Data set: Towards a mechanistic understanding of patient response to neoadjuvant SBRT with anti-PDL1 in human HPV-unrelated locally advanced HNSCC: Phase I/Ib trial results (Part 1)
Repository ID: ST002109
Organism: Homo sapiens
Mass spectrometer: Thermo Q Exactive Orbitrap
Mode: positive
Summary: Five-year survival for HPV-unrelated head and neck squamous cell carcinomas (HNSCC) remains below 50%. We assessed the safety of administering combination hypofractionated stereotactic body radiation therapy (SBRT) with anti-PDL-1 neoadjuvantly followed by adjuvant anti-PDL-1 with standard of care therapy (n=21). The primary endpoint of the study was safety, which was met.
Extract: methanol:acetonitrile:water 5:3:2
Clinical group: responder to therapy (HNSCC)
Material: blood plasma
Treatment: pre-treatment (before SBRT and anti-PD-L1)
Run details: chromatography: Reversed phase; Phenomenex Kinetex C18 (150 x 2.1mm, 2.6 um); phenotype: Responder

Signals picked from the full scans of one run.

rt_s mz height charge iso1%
100 629.195 1.8e5 - -
100 630.193 1.3e5 - -
100 698.727 1.2e5 - -
100 283.263 1.1e5 - -
100 537.149 9.5e4 - -
100 702.213 9.2e4 - -
100 227.983 7.0e4 - -
100 205.086 6.7e4 - -
100 364.370 6.4e4 - -
100 714.702 6.0e4 - -
100 684.201 5.7e4 - -
100 287.149 5.4e4 - -
100 235.133 5.2e4 - -
100 712.752 5.0e4 - -
100 674.756 4.7e4 - -
100 669.702 4.7e4 - -
100 739.755 4.1e4 - -
100 217.105 4.0e4 - -
100 225.185 3.4e4 - -
100 213.148 3.2e4 - -
100 539.146 3.2e4 - -
100 520.139 3.1e4 - -
100 227.164 2.9e4 - -
100 168.055 2.8e4 - -
100 185.081 2.8e4 - -
100 199.133 2.8e4 - -
100 357.066 2.7e4 - -
100 207.033 2.6e4 - -
100 406.138 2.5e4 - -
100 536.164 2.5e4 - -
100 200.201 2.4e4 - -
101 356.384 1.5e5 - -
101 661.839 1.1e5 - -
101 731.703 1.0e5 - -
101 541.864 6.6e4 - -
101 152.128 5.7e4 - -
101 292.913 5.5e4 - -
101 129.102 5.3e4 - -
101 359.028 4.0e4 - -
101 704.211 3.9e4 - -
101 682.749 3.8e4 - -
101 595.136 3.6e4 - -
101 145.041 2.9e4 - -
101 87.100 2.6e4 - -
101 297.242 2.5e4 - -
101 359.903 1.9e5 - -
101 759.697 9.5e4 - -
101 347.378 7.8e4 - -
101 623.007 7.3e4 - -
101 165.091 3.9e4 - -
101 174.112 3.4e4 - -
101 539.867 1.9e5 - -
101 641.736 9.0e4 - -
101 201.076 5.0e4 - -
101 538.147 4.9e4 - -
102 522.840 1.1e5 - -
102 948.618 6.7e4 - -
102 128.034 2.8e4 - -
102 401.994 1.7e5 - -
102 243.099 1.1e5 - -
102 640.799 1.1e5 - -
102 687.865 1.0e5 - -
102 606.317 6.8e4 - -
102 631.370 6.5e4 - -
102 703.212 6.0e4 - -
102 638.762 5.5e4 - -
102 745.868 3.7e4 - -
102 128.046 3.2e4 - -
102 622.987 7.0e4 - -
102 667.176 4.4e4 - -
102 88.084 4.0e4 - -
103 674.808 3.3e5 - -
103 646.801 2.2e5 - -
103 192.054 6.8e4 - -
103 155.800 6.4e4 - -
103 554.755 6.0e4 - -
103 342.959 5.2e4 - -
103 670.814 4.9e4 - -
103 623.005 2.4e5 - -
103 640.788 2.2e5 - -
103 596.765 1.3e5 - -
103 940.632 1.1e5 - -
103 403.853 1.1e5 - -
103 689.807 5.8e4 - -
103 569.778 5.8e4 - -
103 447.117 5.3e4 - -
103 69.560 4.8e4 - -
103 520.138 4.5e4 - -
103 194.081 4.1e4 - -
103 376.896 4.0e4 - -
103 256.175 1.9e5 - -
103 625.761 1.1e5 - -
103 317.951 9.0e4 - -
103 444.857 7.4e4 - -
103 227.200 6.8e4 - -
103 127.075 6.7e4 - -
103 319.962 6.2e4 - -
103 445.862 5.6e4 - -
103 195.102 4.6e4 - -
103 200.092 4.5e4 - -
103 268.978 4.4e4 - -
103 81.034 4.0e4 - -
104 785.901 3.4e5 - -
104 118.065 3.0e5 - -
104 633.751 2.8e5 2 48
104 144.081 2.7e5 - -
104 159.092 2.6e5 - -
104 261.144 2.6e5 - -
104 132.081 2.4e5 - -
104 375.878 2.2e5 - -
104 355.069 1.6e5 1 39
104 237.087 1.5e5 - -
104 130.065 1.0e5 - -
104 133.086 9.5e4 - -
104 521.901 9.1e4 - -
104 653.734 7.8e4 - -
104 360.404 7.7e4 - -
104 150.128 5.5e4 - -
104 153.055 4.3e4 - -
104 119.086 4.2e4 - -
104 115.050 4.2e4 - -
104 178.134 3.2e5 - -
104 209.138 3.0e5 - -
104 195.113 1.0e5 - -
104 368.393 9.8e4 - -
104 759.697 5.6e4 - -
104 313.426 4.5e4 - -
104 129.996 4.0e4 - -
104 684.201 3.5e4 - -
104 151.075 3.4e5 - -
104 158.961 2.6e5 - -
104 295.129 1.7e5 - -
104 115.076 1.4e5 - -
104 388.405 1.2e5 - -
104 130.008 1.2e5 - -
104 314.180 1.0e5 - -
104 139.982 8.5e4 - -
104 698.727 8.2e4 - -
104 223.117 6.0e4 - -
104 141.051 5.8e4 - -
104 173.030 5.7e4 - -
104 225.043 5.1e4 - -
104 391.108 5.1e4 - -
104 481.157 5.0e4 - -
104 287.149 4.6e4 - -
104 210.112 4.3e4 - -
104 128.062 4.3e4 - -
104 374.098 4.0e4 - -
104 235.133 3.5e4 - -
104 124.059 2.8e4 - -
105 81.521 3.4e5 - -
105 199.988 3.3e5 - -
105 90.527 3.1e5 - -
105 151.096 3.1e5 - -
105 72.082 2.7e5 - -
105 98.513 2.3e5 - -
105 113.964 2.2e5 - -
105 158.003 2.1e5 - -
105 69.046 1.6e5 - -
105 135.102 1.6e5 - -
105 327.201 1.5e5 - -
105 158.117 1.3e5 - -
105 99.532 1.3e5 - -
105 186.956 1.3e5 - -
105 158.096 1.1e5 - -
105 358.207 1.0e5 - -
105 199.096 1.0e5 - -
105 95.044 1.0e5 - -
105 582.207 9.5e4 - -
105 199.029 9.4e4 - -
105 169.977 9.3e4 - -
105 242.982 8.8e4 - -
105 111.541 8.4e4 - -
105 143.107 8.3e4 - -
105 141.959 7.7e4 - -
105 201.110 7.5e4 - -
105 235.071 7.3e4 - -
105 73.533 7.0e4 - -
105 109.522 6.8e4 - -
105 148.018 6.7e4 - -
105 217.107 6.6e4 - -
105 236.149 6.3e4 - -
105 174.112 5.9e4 - -
105 176.013 5.8e4 - -
105 299.079 4.8e4 - -
105 176.972 4.5e4 - -
105 143.081 4.3e4 - -
105 109.065 4.2e4 - -
105 141.983 4.2e4 - -
105 111.985 4.1e4 - -
105 137.071 3.8e4 - -
105 126.066 3.2e4 - -
105 253.164 3.4e5 - -
105 247.144 1.9e5 - -
105 124.087 1.0e5 - -
105 346.009 8.0e4 - -
105 508.188 7.3e4 - -
105 99.081 6.5e4 - -
105 241.104 5.9e4 - -
105 143.997 5.3e4 - -
105 240.180 5.2e4 - -
105 157.086 4.8e4 - -
105 185.117 4.2e4 - -
105 197.117 3.3e4 - -
105 432.280 3.4e5 - -
105 123.041 2.3e5 - -
105 143.040 2.1e5 - -
105 125.986 1.9e5 - -
105 151.035 1.7e5 - -
105 314.217 1.4e5 - -
105 97.992 1.2e5 - -
105 171.034 1.1e5 - -
105 111.520 1.0e5 - -
105 94.546 9.5e4 - -
105 139.988 9.4e4 - -
105 195.993 9.3e4 - -
105 145.035 9.3e4 - -
105 156.102 8.6e4 - -
105 184.985 8.5e4 - -
105 167.107 8.2e4 - -
105 98.985 7.8e4 - -
105 200.972 7.7e4 - -
105 155.154 7.7e4 - -
105 167.999 7.5e4 - -
105 172.956 7.2e4 - -
105 208.039 7.0e4 - -
105 158.986 6.8e4 - -
105 173.079 6.8e4 - -
105 173.081 6.6e4 - -
105 215.016 6.3e4 - -
105 178.991 5.4e4 - -
105 165.091 5.2e4 - -
105 152.995 5.1e4 - -
105 332.206 5.0e4 - -
105 190.993 4.5e4 - -
105 200.128 4.5e4 - -
105 197.154 4.4e4 - -
105 115.964 4.0e4 - -
106 223.154 2.8e5 - -
106 503.891 2.7e5 - -
106 102.536 1.7e5 - -
106 476.306 1.7e5 - -
106 110.522 1.2e5 - -
106 159.084 1.2e5 - -
106 213.112 9.2e4 - -
106 109.023 6.9e4 - -
106 137.096 5.9e4 - -
106 111.522 5.5e4 - -
106 190.107 4.3e4 - -
106 132.066 4.2e4 - -
106 125.038 3.7e4 - -
106 287.081 1.7e5 - -
106 197.128 1.4e5 - -
106 127.075 8.4e4 - -
106 97.065 6.7e4 - -
106 132.531 4.5e4 - -
106 267.180 2.3e5 - -
106 287.100 1.7e5 - -
106 171.102 7.9e4 - -
107 829.694 2.9e5 - -
107 737.730 2.8e5 - -
107 737.843 1.9e5 - -
107 829.948 1.1e5 - -
107 224.080 3.2e5 - -
107 664.058 2.6e5 - -
107 352.165 2.5e5 - -
107 737.619 2.5e5 - -
107 141.091 2.3e5 - -
107 171.138 2.2e5 - -
107 829.822 2.1e5 - -
107 300.053 1.9e5 - -
107 340.259 1.8e5 - -
107 829.570 1.2e5 - -
107 231.123 1.2e5 - -
107 431.189 2.8e5 - -
107 447.153 2.2e5 - -
107 260.185 1.8e5 - -
107 304.212 1.7e5 - -
107 585.271 1.5e5 - -
107 142.086 1.5e5 - -
107 453.171 1.2e5 - -
107 170.117 1.1e5 - -
107 284.080 1.1e5 - -
107 465.127 9.1e4 - -
108 780.912 1.8e5 - -
108 180.065 1.8e5 - -
108 211.115 1.2e5 - -
108 830.071 1.3e5 - -
108 144.066 3.4e5 - -
108 274.092 3.0e5 - -
108 121.029 2.2e5 - -
108 292.102 1.9e5 - -
108 851.868 1.8e5 - -
108 204.087 1.4e5 - -
108 186.076 1.4e5 - -
108 366.139 1.4e5 - -
108 70.066 1.2e5 - -
108 281.196 1.1e5 - -
109 878.429 1.6e5 - -
109 122.060 9.9e4 - -
109 168.065 9.0e4 - -
109 211.144 3.0e5 - -
109 185.165 1.7e5 - -
109 386.275 1.3e5 - -
109 363.237 1.1e5 - -
109 241.104 1.1e5 - -
109 342.248 7.0e4 - -
110 572.766 3.3e5 - -
110 109.522 1.6e5 - -
110 201.112 1.6e5 - -
110 196.017 1.4e5 - -
110 430.301 9.6e4 - -
110 167.998 8.2e4 - -
110 125.986 7.9e4 - -
110 207.101 7.6e4 - -
110 172.133 2.7e5 - -
110 156.991 2.4e5 - -
110 109.102 1.9e5 - -
110 85.065 1.8e5 - -
110 445.862 1.5e5 - -
110 116.107 1.4e5 - -
110 158.118 1.4e5 - -
110 164.067 1.3e5 - -
110 151.035 1.3e5 - -
110 102.536 1.1e5 - -
110 195.993 1.0e5 - -
110 257.168 7.9e4 - -
110 184.985 7.8e4 - -
110 273.169 3.1e5 - -
110 69.071 2.7e5 - -
110 223.988 2.1e5 - -
110 90.092 2.0e5 - -
110 89.507 1.9e5 - -
110 227.154 1.7e5 - -
110 219.123 1.5e5 - -
110 629.195 1.5e5 - -
110 110.522 1.5e5 - -
110 75.056 1.2e5 - -
110 181.086 1.2e5 - -
110 313.162 1.2e5 - -
110 97.992 1.2e5 - -
110 96.045 1.0e5 - -
110 224.063 9.2e4 - -
111 251.185 2.2e5 - -
111 659.834 2.1e5 - -
111 69.046 1.6e5 - -
111 225.112 1.1e5 - -
111 104.071 8.9e4 - -
111 464.131 8.9e4 - -
111 140.070 7.4e4 - -
111 119.090 5.7e4 - -
111 268.104 2.3e5 - -
111 555.176 2.2e5 1 48
111 124.087 1.9e5 - -
111 332.243 1.8e5 - -
111 630.192 1.3e5 - -
111 137.096 9.9e4 - -
111 95.044 9.8e4 - -
111 158.986 9.2e4 - -
111 99.056 8.3e4 - -
111 193.122 7.4e4 - -
111 95.086 7.0e4 - -
111 519.188 3.4e5 - -
111 554.175 3.3e5 - -
111 170.081 3.0e5 - -
111 169.122 2.8e5 - -
111 503.216 2.7e5 - -
111 310.201 2.7e5 - -
111 146.117 2.6e5 - -
111 328.084 2.6e5 - -
111 151.112 2.5e5 - -
111 465.269 2.2e5 - -
111 568.340 2.1e5 1 33
111 123.117 1.5e5 - -
111 82.066 1.5e5 - -
111 81.071 1.4e5 - -
111 312.111 1.2e5 - -
111 480.157 1.0e5 - -
111 464.191 1.0e5 - -
111 199.180 9.9e4 - -
111 171.101 9.8e4 - -
111 112.051 8.2e4 - -
111 378.240 7.6e4 - -
112 124.076 2.5e5 - -
112 102.067 2.5e5 - -
112 80.050 2.4e5 - -
112 328.061 1.7e5 - -
112 521.189 1.6e5 - -
112 312.217 1.6e5 - -
112 111.519 1.5e5 - -
112 156.560 1.5e5 - -
112 96.081 1.2e5 - -
112 84.067 1.0e5 - -
112 125.096 1.0e5 - -
112 135.080 9.7e4 - -
112 217.105 9.4e4 - -
112 214.144 8.9e4 - -
112 99.045 8.4e4 - -
112 130.159 8.2e4 - -
112 100.040 7.9e4 - -
